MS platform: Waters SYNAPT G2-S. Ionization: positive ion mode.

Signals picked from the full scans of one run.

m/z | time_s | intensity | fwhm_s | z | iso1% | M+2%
136.916 | 85 | 2.1e2 | 21 | - | - | -
167.088 | 85 | 9.5e1 | 11 | - | - | -
98.966 | 86 | 2.7e2 | 19 | - | - | -
301.074 | 86 | 2.3e2 | 35 | - | - | -
219.054 | 86 | 1.8e2 | 24 | - | - | -
272.878 | 86 | 1.6e2 | 11 | - | - | -
130.003 | 86 | 1.5e2 | 22 | - | - | -
214.915 | 87 | 4.5e2 | 21 | - | - | -
120.005 | 87 | 2.4e2 | 9 | - | - | -
112.965 | 87 | 2.2e2 | 9 | - | - | -
199.177 | 87 | 2.0e2 | 25 | - | - | -
105.027 | 87 | 2.0e2 | 9 | - | - | -
110.002 | 87 | 1.3e2 | 12 | - | - | -
185.888 | 87 | 1.2e2 | 11 | - | - | -
100.950 | 90 | 3.8e2 | 9 | - | - | -
142.959 | 90 | 3.7e2 | 8 | - | - | -
284.237 | 90 | 2.6e2 | 48 | - | - | -
182.959 | 90 | 2.3e2 | 9 | - | - | -
154.977 | 90 | 2.3e2 | 11 | - | - | -
160.960 | 90 | 1.7e2 | 31 | - | - | -
384.276 | 90 | 1.6e2 | 20 | - | - | -
155.970 | 90 | 1.5e2 | 10 | - | - | -
219.894 | 90 | 8.3e1 | 14 | - | - | -
219.932 | 91 | 2.4e2 | 11 | - | - | -
86.947 | 91 | 2.3e2 | 26 | - | - | -
214.138 | 91 | 2.1e2 | 11 | - | - | -
232.942 | 91 | 1.3e2 | 19 | - | - | -
134.936 | 93 | 3.9e2 | 55 | - | - | -
187.122 | 93 | 2.4e2 | 21 | - | - | -
218.925 | 93 | 2.1e2 | 14 | - | - | -
163.036 | 93 | 1.6e2 | 11 | - | - | -
391.268 | 93 | 1.6e2 | 22 | - | - | -
173.926 | 94 | 1.9e2 | 28 | - | - | -
158.956 | 94 | 1.0e2 | 9 | - | - | -
163.033 | 95 | 2.0e2 | 10 | - | - | -
150.909 | 95 | 1.5e2 | 24 | - | - | -
122.055 | 95 | 1.0e2 | 10 | - | - | -
192.945 | 96 | 3.3e2 | 27 | - | - | -
217.856 | 96 | 1.3e2 | 26 | - | - | -
208.940 | 96 | 1.3e2 | 16 | - | - | -
183.109 | 97 | 4.2e2 | 14 | - | - | -
284.296 | 97 | 3.8e2 | 39 | - | - | -
93.968 | 97 | 2.1e2 | 7 | - | - | -
115.960 | 97 | 2.0e2 | 16 | - | - | -
209.977 | 97 | 1.6e2 | 16 | - | - | -
125.980 | 99 | 3.5e2 | 15 | - | - | -
140.063 | 99 | 3.1e2 | 19 | - | - | -
193.927 | 99 | 2.6e2 | 19 | - | - | -
179.059 | 99 | 2.2e2 | 15 | - | - | -
201.883 | 100 | 2.3e2 | 17 | - | - | -
173.073 | 100 | 1.8e2 | 10 | - | - | -
197.128 | 100 | 1.4e2 | 24 | - | - | -
114.059 | 100 | 8.1e1 | 13 | - | - | -
172.971 | 103 | 2.3e2 | 23 | - | - | -
174.144 | 103 | 1.9e2 | 68 | - | - | -
161.090 | 103 | 1.8e2 | 22 | - | - | -
367.267 | 103 | 1.4e2 | 11 | - | - | -
92.959 | 103 | 1.2e2 | 38 | - | - | -
88.008 | 103 | 1.2e2 | 25 | - | - | -
181.982 | 103 | 1.2e2 | 12 | - | - | -
258.884 | 104 | 2.5e2 | 14 | - | - | -
111.962 | 104 | 2.3e2 | 12 | - | - | -
191.912 | 104 | 1.5e2 | 12 | - | - | -
194.936 | 104 | 1.2e2 | 22 | - | - | -
131.945 | 104 | 9.8e1 | 15 | - | - | -
213.120 | 105 | 2.1e2 | 10 | - | - | -
168.008 | 105 | 1.1e2 | 13 | - | - | -
193.159 | 105 | 1.1e2 | 15 | - | - | -
106.985 | 105 | 7.8e1 | 10 | - | - | -
140.960 | 106 | 4.7e2 | 17 | - | - | -
161.007 | 106 | 2.4e2 | 28 | - | - | -
170.092 | 106 | 1.9e2 | 12 | - | - | -
219.055 | 106 | 1.6e2 | 15 | - | - | -
384.270 | 106 | 1.5e2 | 13 | - | - | -
309.186 | 106 | 9.5e1 | 8 | - | - | -
136.926 | 107 | 3.1e2 | 7 | - | - | -
140.996 | 107 | 3.1e2 | 8 | - | - | -
114.965 | 107 | 1.8e2 | 12 | - | - | -
368.276 | 107 | 1.7e2 | 4 | - | - | -
103.950 | 107 | 1.6e2 | 7 | - | - | -
140.956 | 107 | 1.5e2 | 18 | - | - | -
177.945 | 108 | 2.0e2 | 19 | - | - | -
157.998 | 108 | 1.5e2 | 23 | - | - | -
279.864 | 109 | 2.6e2 | 17 | - | - | -
135.074 | 109 | 2.2e2 | 13 | - | - | -
293.109 | 110 | 2.0e2 | 10 | - | - | -
136.071 | 110 | 1.4e2 | 10 | - | - | -
213.885 | 110 | 1.2e2 | 13 | - | - | -
199.177 | 112 | 3.7e2 | 9 | - | - | -
193.927 | 112 | 3.0e2 | 9 | - | - | -
114.957 | 112 | 2.2e2 | 17 | - | - | -
138.984 | 112 | 1.9e2 | 28 | - | - | -
250.953 | 112 | 1.7e2 | 11 | - | - | -
429.253 | 112 | 1.6e2 | 12 | - | - | -
98.966 | 112 | 1.6e2 | 14 | - | - | -
236.939 | 112 | 1.2e2 | 21 | - | - | -
167.911 | 112 | 1.0e2 | 5 | - | - | -
116.970 | 113 | 2.0e2 | 12 | - | - | -
281.101 | 113 | 1.7e2 | 14 | - | - | -
158.969 | 113 | 1.3e2 | 42 | - | - | -
